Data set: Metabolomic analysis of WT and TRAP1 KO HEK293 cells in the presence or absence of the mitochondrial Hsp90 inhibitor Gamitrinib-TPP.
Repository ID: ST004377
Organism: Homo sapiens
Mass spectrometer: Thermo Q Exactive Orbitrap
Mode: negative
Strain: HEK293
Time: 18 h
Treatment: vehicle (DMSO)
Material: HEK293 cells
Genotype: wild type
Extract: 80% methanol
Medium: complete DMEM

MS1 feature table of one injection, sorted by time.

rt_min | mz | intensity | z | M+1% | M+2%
10.35 | 326.091 | 1.2e5 | - | - | -
10.35 | 191.067 | 8.1e4 | - | - | -
10.35 | 281.073 | 4.3e4 | - | - | -
10.35 | 400.131 | 4.3e4 | - | - | -
10.35 | 325.184 | 4.0e4 | - | - | -
10.35 | 391.064 | 4.0e4 | - | - | -
10.35 | 265.148 | 3.8e4 | - | - | -
10.35 | 93.009 | 3.7e4 | - | - | -
10.35 | 120.032 | 3.6e4 | - | - | -
10.37 | 236.065 | 2.9e5 | 1 | 12 | -
10.37 | 261.065 | 6.8e4 | - | - | -
10.37 | 238.010 | 6.3e4 | - | - | -
10.37 | 364.060 | 6.2e4 | - | - | -
10.37 | 423.098 | 6.1e4 | - | - | -
10.37 | 176.044 | 6.1e4 | - | - | -
10.37 | 327.046 | 5.6e4 | - | - | -
10.37 | 95.976 | 4.2e4 | - | - | -
10.37 | 318.068 | 3.9e4 | - | - | -
10.37 | 154.113 | 3.9e4 | - | - | -
10.37 | 401.103 | 3.3e4 | - | - | -
10.37 | 133.014 | 3.1e4 | - | - | -
10.37 | 181.010 | 3.1e4 | - | - | -
10.37 | 166.054 | 2.9e4 | - | - | -
10.37 | 130.040 | 2.7e4 | - | - | -
10.39 | 94.981 | 3.2e5 | - | - | -
10.39 | 249.053 | 2.0e5 | - | - | -
10.39 | 170.997 | 1.4e5 | - | - | -
10.39 | 285.064 | 9.9e4 | - | - | -
10.39 | 184.062 | 5.8e4 | - | - | -
10.39 | 222.036 | 5.6e4 | - | - | -
10.39 | 184.028 | 5.2e4 | - | - | -
10.39 | 298.031 | 4.1e4 | - | - | -
10.39 | 124.991 | 4.0e4 | - | - | -
10.39 | 151.026 | 3.9e4 | - | - | -
10.39 | 207.051 | 3.4e4 | - | - | -
10.41 | 211.001 | 4.3e5 | - | - | -
10.41 | 156.001 | 2.7e5 | - | - | -
10.41 | 182.032 | 2.2e5 | - | - | -
10.41 | 328.027 | 1.5e5 | - | - | -
10.41 | 293.016 | 8.2e4 | - | - | -
